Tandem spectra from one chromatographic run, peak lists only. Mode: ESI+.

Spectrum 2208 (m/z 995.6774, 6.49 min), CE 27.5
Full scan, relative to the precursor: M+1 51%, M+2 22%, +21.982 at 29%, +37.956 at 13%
m/z|Abundance
466.2912|1.00
509.3337|0.49
448.2813|0.22
346.3322|0.04

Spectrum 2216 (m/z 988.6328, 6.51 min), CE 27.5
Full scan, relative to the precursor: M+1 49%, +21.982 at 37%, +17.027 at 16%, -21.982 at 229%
m/z|Abundance
459.2472|1.00
466.2913|0.96
509.3331|0.52
502.2890|0.48
441.2365|0.22
448.2801|0.20
339.2892|0.06
346.3321|0.05
164.0076|0.05
120.9661|0.05
51.0271|0.05
104.1067|0.03
459.3131|0.03
443.2526|0.03
466.3579|0.03
503.2922|0.03
145.9972|0.02

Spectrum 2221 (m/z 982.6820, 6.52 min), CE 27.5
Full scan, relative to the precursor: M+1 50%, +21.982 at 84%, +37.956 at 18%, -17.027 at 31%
m/z|Abundance
184.0731|1.00
104.1068|0.93
496.3387|0.80
459.2477|0.60
460.2499|0.41
503.2899|0.23
502.2911|0.22
478.3282|0.18
441.2369|0.14
442.2415|0.08
443.2499|0.04
795.2942|0.03
529.3986|0.03
86.0962|0.03
777.3724|0.02
313.2734|0.02
285.0901|0.02
145.9974|0.02
455.3603|0.02
240.0714|0.02

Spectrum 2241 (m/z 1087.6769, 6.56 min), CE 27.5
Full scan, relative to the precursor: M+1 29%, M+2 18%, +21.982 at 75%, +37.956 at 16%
m/z|Abundance
346.3323|1.00
62.0603|0.18
315.3388|0.07
184.0723|0.03
347.3354|0.03
345.3255|0.03
426.2990|0.03
346.3750|0.03
272.2964|0.03
346.2988|0.02
400.9174|0.02

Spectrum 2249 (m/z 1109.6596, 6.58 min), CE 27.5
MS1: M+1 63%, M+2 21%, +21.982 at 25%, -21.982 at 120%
m/z|Abundance
466.2914|1.00
509.3321|0.43
448.2810|0.22
623.3127|0.14
443.2513|0.10
283.0181|0.03
341.3038|0.03
346.3313|0.03
465.2863|0.02

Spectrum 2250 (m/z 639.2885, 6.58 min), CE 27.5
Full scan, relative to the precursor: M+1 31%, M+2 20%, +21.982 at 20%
m/z|Abundance
184.0731|1.00
639.2820|0.22
185.0762|0.11
477.2277|0.10
298.9923|0.08
341.3042|0.04
628.6871|0.03
102.1274|0.03
86.0961|0.02
495.2446|0.02
578.1584|0.02
104.1066|0.02
186.0762|0.02
526.0679|0.02

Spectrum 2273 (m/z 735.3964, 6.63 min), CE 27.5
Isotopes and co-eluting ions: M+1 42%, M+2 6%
m/z|Abundance
735.3943|1.00
184.0727|0.48
453.4396|0.06
487.8711|0.05
104.1069|0.05
100.9891|0.05
477.6710|0.05
505.0814|0.05
473.1289|0.05
210.8043|0.05
180.9164|0.04
54.9268|0.04

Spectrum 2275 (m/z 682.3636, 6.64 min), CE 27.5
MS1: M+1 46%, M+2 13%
m/z|Abundance
581.2410|1.00
637.3034|0.44
525.1795|0.32
184.0726|0.10
393.0826|0.08
337.0212|0.03
469.1142|0.03
215.1536|0.02
654.8638|0.02

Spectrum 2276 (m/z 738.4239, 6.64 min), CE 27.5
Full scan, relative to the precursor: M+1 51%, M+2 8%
m/z|Abundance
102.1276|1.00
60.0811|0.03

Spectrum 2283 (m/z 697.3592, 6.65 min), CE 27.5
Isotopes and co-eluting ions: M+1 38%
m/z|Abundance
581.2414|1.00
525.1791|0.38
637.3037|0.22
393.0853|0.12
60.0810|0.09
337.0222|0.07
469.1171|0.04
582.2450|0.04
57.0702|0.03

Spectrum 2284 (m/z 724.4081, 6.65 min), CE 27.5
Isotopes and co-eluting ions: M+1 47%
m/z|Abundance
88.1120|1.00
88.0756|0.02

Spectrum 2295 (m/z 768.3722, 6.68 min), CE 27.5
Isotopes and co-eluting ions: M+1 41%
m/z|Abundance
132.0766|1.00
90.0549|0.07
132.1015|0.04
184.0729|0.02

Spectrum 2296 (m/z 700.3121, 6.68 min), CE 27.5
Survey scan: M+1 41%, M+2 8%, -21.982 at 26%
m/z|Abundance
659.2857|1.00
660.2897|0.03
700.3109|0.02
584.2515|0.02
583.2458|0.02

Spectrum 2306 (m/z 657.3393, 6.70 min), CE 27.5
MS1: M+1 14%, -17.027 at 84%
m/z|Abundance
584.2509|1.00
583.2480|0.44
640.3135|0.40
528.1879|0.29
527.1841|0.19
639.3088|0.07
526.1836|0.06
582.2449|0.05
395.0925|0.05
390.9924|0.05
57.0702|0.04
64.9164|0.04
584.3466|0.02
396.0927|0.02

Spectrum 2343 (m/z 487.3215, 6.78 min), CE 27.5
m/z|Abundance
346.3324|1.00
280.2265|0.23
62.0603|0.17
209.1896|0.13
469.3078|0.08
315.3378|0.07
357.2563|0.07
272.2966|0.04
155.0102|0.03
149.0736|0.03
261.1258|0.02
83.0854|0.02

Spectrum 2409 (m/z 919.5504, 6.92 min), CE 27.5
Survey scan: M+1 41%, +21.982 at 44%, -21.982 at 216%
m/z|Abundance
482.2607|1.00
421.2079|0.55
167.9796|0.25
104.1070|0.04
184.0732|0.03
425.5122|0.03
580.7098|0.03
269.8569|0.03
265.7914|0.02
156.1631|0.02

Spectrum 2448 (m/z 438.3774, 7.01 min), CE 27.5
m/z|Abundance
266.2835|1.00
284.2940|0.41
420.2863|0.18
364.2601|0.09
155.0100|0.08
89.0595|0.04
133.0856|0.04
142.0261|0.02
239.1479|0.02

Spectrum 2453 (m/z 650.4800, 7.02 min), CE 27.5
m/z|Abundance
184.0730|1.00
307.2623|0.15
552.3907|0.06
86.0963|0.03
89.0598|0.03
261.1260|0.02
262.1291|0.02

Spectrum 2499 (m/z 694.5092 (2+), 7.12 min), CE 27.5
m/z|Abundance
307.2623|1.00
184.0732|0.52
87.0441|0.40
89.0596|0.24
133.0860|0.19
59.0494|0.10
245.2249|0.07
117.0908|0.06
308.2666|0.05
669.0463|0.05
155.4976|0.05
143.7533|0.04
299.9038|0.04
69.4831|0.04
86.1187|0.04
68.9293|0.03
50.1273|0.03

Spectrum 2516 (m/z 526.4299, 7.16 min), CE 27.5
m/z|Abundance
184.0730|1.00
185.0765|0.40
186.0773|0.28
104.1067|0.05
89.0596|0.05
86.0962|0.05
133.0856|0.04
341.3038|0.04

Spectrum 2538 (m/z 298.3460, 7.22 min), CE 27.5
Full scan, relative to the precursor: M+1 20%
m/z|Abundance
298.3461|1.00
298.2758|0.01
298.2903|0.01

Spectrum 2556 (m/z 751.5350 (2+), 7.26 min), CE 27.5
m/z|Abundance
87.0439|1.00
59.0495|0.40
184.0730|0.18
117.0902|0.13
235.6929|0.05
133.7675|0.04
91.8080|0.04
350.3052|0.04
175.1307|0.04
73.2772|0.03
107.7272|0.03

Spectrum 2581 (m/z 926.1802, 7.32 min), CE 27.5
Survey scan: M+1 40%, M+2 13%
m/z|Abundance
340.0034|1.00
149.1334|0.13
159.1191|0.11
349.3680|0.10
167.1426|0.09
178.9841|0.08
309.2791|0.08

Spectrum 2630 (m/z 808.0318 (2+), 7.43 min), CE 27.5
m/z|Abundance
104.1068|1.00
487.2785|0.67
546.3521|0.45
86.0963|0.11
184.0730|0.10
488.2814|0.10
547.3538|0.07
146.9814|0.06
105.1100|0.03
54.1418|0.03

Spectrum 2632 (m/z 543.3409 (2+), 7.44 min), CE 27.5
m/z|Abundance
104.1068|1.00
506.3579|0.10
543.3431|0.10
86.0963|0.07
513.8076|0.07
341.3049|0.05
514.3091|0.05
240.0993|0.03
507.3626|0.03
105.1103|0.03
562.3177|0.02
477.2308|0.02
506.2898|0.02

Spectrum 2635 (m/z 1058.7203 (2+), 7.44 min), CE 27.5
m/z|Abundance
104.1068|1.00
524.3707|0.26
184.0731|0.24
487.2785|0.17
546.3522|0.15
86.0963|0.08
506.3608|0.06
525.3742|0.05
105.1098|0.05
547.3535|0.04
488.2799|0.03

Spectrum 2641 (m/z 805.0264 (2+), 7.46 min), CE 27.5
m/z|Abundance
104.1068|1.00
184.0728|0.09
543.3431|0.08
86.0962|0.07
506.3597|0.04
543.8452|0.03
105.1102|0.03
513.8115|0.03

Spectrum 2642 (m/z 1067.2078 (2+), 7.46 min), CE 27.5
m/z|Abundance
104.1068|1.00
86.0965|0.05
105.1099|0.05
543.3405|0.04
184.0729|0.04
91.8109|0.03
543.8461|0.03
198.0886|0.03

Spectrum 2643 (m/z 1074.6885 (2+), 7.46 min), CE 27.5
m/z|Abundance
104.1068|1.00
184.0730|0.46
524.3707|0.33
86.0963|0.11
525.3751|0.10
506.3586|0.09
378.9857|0.08
105.1103|0.05
91.8125|0.04
91.8067|0.02

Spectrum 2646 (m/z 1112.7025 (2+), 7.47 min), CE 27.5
m/z|Abundance
104.1068|1.00
546.3516|0.35
487.2791|0.28
488.2798|0.10
91.8123|0.10
547.3574|0.10
86.0962|0.09
105.1106|0.05
184.0721|0.05
1444.4971|0.03
1326.9579|0.03
384.5628|0.02
526.5733|0.02
62.2899|0.02
466.7978|0.02
469.5647|0.02
96.6021|0.02

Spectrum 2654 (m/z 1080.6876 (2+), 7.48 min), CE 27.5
m/z|Abundance
104.1069|1.00
184.0726|0.52
524.3704|0.19
91.8106|0.18
525.3740|0.06
1629.2283|0.06
642.5229|0.05
105.1101|0.05
1202.5820|0.05
230.0637|0.05
252.4851|0.05
423.2814|0.05
131.6734|0.04
255.7778|0.04
73.0378|0.04
52.3138|0.04
53.5849|0.04
65.3883|0.04
107.4987|0.04
74.3481|0.04
52.7830|0.04
53.9335|0.03

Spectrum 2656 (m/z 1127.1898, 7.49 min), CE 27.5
m/z|Abundance
104.1069|1.00
487.2781|0.38
546.3510|0.16
184.0730|0.07
977.0133|0.05
105.1097|0.05
372.0535|0.04
86.0961|0.04
236.0316|0.04
549.1328|0.04
514.1438|0.04
111.9526|0.04
63.9760|0.03

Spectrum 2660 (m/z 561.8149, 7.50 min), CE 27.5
m/z|Abundance
104.1068|1.00
86.0963|0.17
503.2522|0.15

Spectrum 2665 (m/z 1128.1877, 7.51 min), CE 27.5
m/z|Abundance
104.1069|1.00
487.2792|0.33
546.3526|0.21
581.7690|0.06
575.4742|0.05
86.0965|0.05
433.4984|0.05
146.9810|0.05
261.7216|0.05
244.8439|0.05
184.0726|0.04

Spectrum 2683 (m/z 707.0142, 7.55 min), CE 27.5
m/z|Abundance
184.0729|1.00
104.1068|0.79
524.3721|0.41
506.3604|0.07
59.0491|0.04

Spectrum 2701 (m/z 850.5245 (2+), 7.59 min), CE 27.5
m/z|Abundance
104.1068|1.00
487.2788|0.53
546.3509|0.44
577.5151|0.17
184.0731|0.14
488.2828|0.12
86.0965|0.10
91.8123|0.08
1220.8634|0.03
165.1950|0.03
301.1735|0.03
183.8714|0.03
200.4051|0.03
178.0081|0.03
315.6421|0.03
109.1839|0.02
116.6480|0.02
70.3584|0.02
55.4451|0.02
53.1975|0.02

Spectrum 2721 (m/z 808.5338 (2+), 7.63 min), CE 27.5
m/z|Abundance
104.1068|1.00
487.2785|0.56
184.0729|0.40
546.3519|0.36
488.2834|0.15
547.3578|0.12
86.0962|0.12
91.8098|0.07
105.1103|0.04
87.0442|0.03
146.9815|0.03
1480.6700|0.02
169.1960|0.02
54.1415|0.02

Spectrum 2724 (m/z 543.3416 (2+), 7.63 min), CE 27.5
m/z|Abundance
104.1068|1.00
513.8098|0.11
506.3592|0.09
86.0963|0.08
543.3394|0.06
514.3071|0.05
240.0985|0.03
341.3030|0.03
477.2215|0.02

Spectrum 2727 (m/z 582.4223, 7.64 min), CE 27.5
m/z|Abundance
184.0730|1.00
104.1068|0.99
524.3692|0.53
506.3582|0.16
86.0963|0.02
267.7111|0.02
192.1410|0.02
271.9972|0.02

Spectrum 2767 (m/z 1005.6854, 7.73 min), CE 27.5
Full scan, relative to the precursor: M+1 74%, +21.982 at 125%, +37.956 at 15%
m/z|Abundance
184.0731|1.00
104.1068|0.89
524.3704|0.75
506.3603|0.19
86.0962|0.03
525.3740|0.03

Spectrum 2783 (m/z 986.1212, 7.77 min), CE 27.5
m/z|Abundance
461.2628|1.00
504.3050|0.45
443.2523|0.20
462.2662|0.18
505.3085|0.10
341.3036|0.05
444.2560|0.04
145.9975|0.03
120.9657|0.03
164.0079|0.02

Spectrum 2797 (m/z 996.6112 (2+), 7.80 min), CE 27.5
m/z|Abundance
526.2880|1.00
461.2646|0.79
504.3055|0.63
91.8105|0.30
465.2341|0.19
527.2921|0.12
341.3031|0.11
505.3070|0.10
443.2494|0.09
1587.5092|0.08
462.2670|0.08
1607.3490|0.07
393.6431|0.06
580.3638|0.06
71.9477|0.06
383.8996|0.06
114.0773|0.06
357.6111|0.06
349.9760|0.05
184.0725|0.05
303.0066|0.05
56.0332|0.05

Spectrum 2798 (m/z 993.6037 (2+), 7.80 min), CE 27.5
m/z|Abundance
461.2621|1.00
504.3029|0.69
341.3043|0.31
91.8095|0.13
443.2504|0.12
1050.1306|0.11
1813.8604|0.11
681.6324|0.11
182.8184|0.11
693.1791|0.10
224.0348|0.10
941.8875|0.10
314.3151|0.09
883.1096|0.09
281.0069|0.09
182.8355|0.09
300.0355|0.09
336.0197|0.09
312.5477|0.08
181.6059|0.08
163.1872|0.08
262.1354|0.08

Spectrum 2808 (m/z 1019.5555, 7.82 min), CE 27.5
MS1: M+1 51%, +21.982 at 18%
m/z|Abundance
271.9823|1.00
341.3060|0.47
538.2413|0.44
104.1067|0.22
184.0734|0.13
461.2632|0.09
524.3697|0.09
559.0858|0.08
119.1593|0.07
499.0004|0.07
254.8073|0.06
215.9564|0.06
86.0878|0.06
107.8996|0.06
79.9251|0.05

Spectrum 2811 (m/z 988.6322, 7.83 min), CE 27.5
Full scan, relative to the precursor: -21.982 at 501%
m/z|Abundance
462.2659|1.00
463.2693|0.90
461.2627|0.69
506.3129|0.52
505.3053|0.47
464.2721|0.47
444.2554|0.14
504.3011|0.13
443.2502|0.12
145.9952|0.07
771.3405|0.06
212.0334|0.06
243.0655|0.06
120.9660|0.06
294.7988|0.06
249.2592|0.06

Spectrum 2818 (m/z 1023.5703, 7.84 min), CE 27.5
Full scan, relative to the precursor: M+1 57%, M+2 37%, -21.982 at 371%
m/z|Abundance
542.2621|1.00
481.2093|0.34
604.2068|0.24
901.4648|0.18
104.1065|0.06
180.8404|0.06
722.1796|0.05
392.2765|0.05
595.4113|0.05
850.6826|0.05
176.8400|0.04

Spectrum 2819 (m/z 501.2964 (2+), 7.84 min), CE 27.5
m/z|Abundance
62.0604|1.00
477.2266|0.44
341.3054|0.21
613.2191|0.20
91.8075|0.20
879.4769|0.16
377.2186|0.12
520.5977|0.11
102.1273|0.10
492.4351|0.10
225.8348|0.09
68.8414|0.08
60.0942|0.08
67.5828|0.08
99.2623|0.08
83.2519|0.08
66.0671|0.08
58.2254|0.07
57.2246|0.07

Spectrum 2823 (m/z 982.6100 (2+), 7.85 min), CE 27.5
m/z|Abundance
341.3038|1.00
91.8085|0.18
342.3068|0.17
1594.9448|0.17
62.0605|0.15
1221.9681|0.14
1769.5824|0.13
244.8497|0.12
628.8686|0.12
229.3634|0.12
280.7175|0.12
140.1585|0.10
89.6937|0.10
73.5030|0.10
99.8813|0.09

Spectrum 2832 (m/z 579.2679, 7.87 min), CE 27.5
m/z|Abundance
271.9822|1.00
309.2776|0.32
310.2804|0.21
215.9558|0.20
538.2433|0.12
184.0731|0.05
89.0599|0.04
475.8174|0.03
384.6889|0.03
235.2179|0.03
223.2095|0.03
399.3438|0.03
89.9692|0.03
51.0623|0.02

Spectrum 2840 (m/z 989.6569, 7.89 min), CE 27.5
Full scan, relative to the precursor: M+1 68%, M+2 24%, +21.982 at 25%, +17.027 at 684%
m/z|Abundance
341.3049|1.00
367.3180|0.87
62.0603|0.48
494.6049|0.17
469.0739|0.14
363.4161|0.14
647.4398|0.14
517.1195|0.14
331.8083|0.13
375.8505|0.12

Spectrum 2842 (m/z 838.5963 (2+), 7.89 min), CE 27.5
m/z|Abundance
184.0731|1.00
87.0441|0.46
59.0494|0.15
117.0907|0.09
526.2855|0.04
465.2361|0.03
91.8084|0.03
1494.0198|0.03
104.1065|0.03
57.0338|0.02
460.0371|0.02
703.0773|0.02
175.1335|0.02
85.4961|0.02
192.9010|0.02
281.9613|0.02
185.3677|0.02

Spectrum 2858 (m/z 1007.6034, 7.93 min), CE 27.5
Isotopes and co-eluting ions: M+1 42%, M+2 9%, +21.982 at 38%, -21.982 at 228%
m/z|Abundance
526.2878|1.00
465.2344|0.62
104.1069|0.13
167.9797|0.13
184.0730|0.11
461.2636|0.07
524.3657|0.04
527.2856|0.03
525.3730|0.02

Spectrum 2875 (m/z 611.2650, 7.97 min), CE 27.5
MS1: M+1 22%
m/z|Abundance
526.2871|1.00
465.2349|0.71
167.9795|0.16
184.0729|0.11
356.0696|0.03
91.0574|0.03
155.0107|0.03
239.0949|0.03
245.7667|0.03
86.8785|0.03

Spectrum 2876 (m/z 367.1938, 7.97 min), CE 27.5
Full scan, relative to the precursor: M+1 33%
m/z|Abundance
367.1936|1.00
197.0591|0.03
123.0808|0.03
65.0723|0.02

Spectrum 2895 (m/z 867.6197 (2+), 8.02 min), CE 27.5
m/z|Abundance
87.0440|1.00
59.0496|0.32
184.0736|0.15
117.0906|0.07
266.9098|0.04
407.4932|0.04
309.2774|0.04
91.6154|0.04
131.3156|0.04
91.8113|0.04
192.0987|0.04
118.1583|0.04
536.2725|0.04
76.1464|0.04
313.4566|0.04
86.6425|0.04
59.7076|0.04
65.4062|0.03
64.9217|0.03
53.1921|0.03

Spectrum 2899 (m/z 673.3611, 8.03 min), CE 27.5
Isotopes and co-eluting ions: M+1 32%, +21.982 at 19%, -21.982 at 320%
m/z|Abundance
575.3849|1.00
463.3301|0.31
593.3972|0.19
519.3224|0.06
473.3107|0.04
149.1598|0.04
95.0622|0.03
87.0446|0.03

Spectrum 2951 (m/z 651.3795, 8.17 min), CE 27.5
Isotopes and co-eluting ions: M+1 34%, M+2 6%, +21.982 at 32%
m/z|Abundance
553.4021|1.00
261.1262|0.72
309.2784|0.14
184.0965|0.11
183.0412|0.08
359.1028|0.08
159.0583|0.08
243.1151|0.07
175.0538|0.06
554.4037|0.04
293.2833|0.03
142.0860|0.03
89.0594|0.02
88.0214|0.02
184.0732|0.02

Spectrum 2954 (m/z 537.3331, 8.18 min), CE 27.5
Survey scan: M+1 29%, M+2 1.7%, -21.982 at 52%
m/z|Abundance
537.3326|1.00
407.2702|0.05
300.0610|0.04
184.0733|0.03
299.0635|0.03
167.0551|0.02
104.1066|0.01
282.2775|0.01
468.1142|0.01
160.8577|0.01
108.1045|0.01
143.0641|0.01
63.9726|0.01

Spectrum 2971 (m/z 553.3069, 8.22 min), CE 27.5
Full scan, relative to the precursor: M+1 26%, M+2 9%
m/z|Abundance
553.3066|1.00
153.1089|0.11
62.8854|0.10
174.9087|0.09
59.9868|0.07

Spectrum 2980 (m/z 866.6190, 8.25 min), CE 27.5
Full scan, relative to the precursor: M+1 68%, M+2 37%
m/z|Abundance
309.2781|1.00
215.1272|0.69
184.0730|0.11
259.1524|0.06
104.1069|0.04
89.0600|0.03
189.1124|0.03
303.9991|0.03
87.8950|0.03
177.9778|0.03
258.1720|0.03
199.1255|0.03
90.9300|0.03
53.0060|0.02

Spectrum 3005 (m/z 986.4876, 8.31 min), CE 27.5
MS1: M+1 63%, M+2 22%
m/z|Abundance
102.1276|1.00
60.0811|0.04

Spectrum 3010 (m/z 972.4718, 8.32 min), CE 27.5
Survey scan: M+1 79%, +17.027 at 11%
m/z|Abundance
88.1120|1.00

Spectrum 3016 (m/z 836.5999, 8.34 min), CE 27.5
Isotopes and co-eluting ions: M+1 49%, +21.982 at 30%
m/z|Abundance
184.0730|1.00

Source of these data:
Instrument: Thermo Q Exactive Orbitrap
Sample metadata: method: positive mode; run type: pooled QC; treatment: High Fat Diet; genotype: CHCHD10 S55L Het; chromatography: Reversed phase; Imtakt Cadenza CD-C18 (150 x 2.1mm, 3um); material: Heart
Title: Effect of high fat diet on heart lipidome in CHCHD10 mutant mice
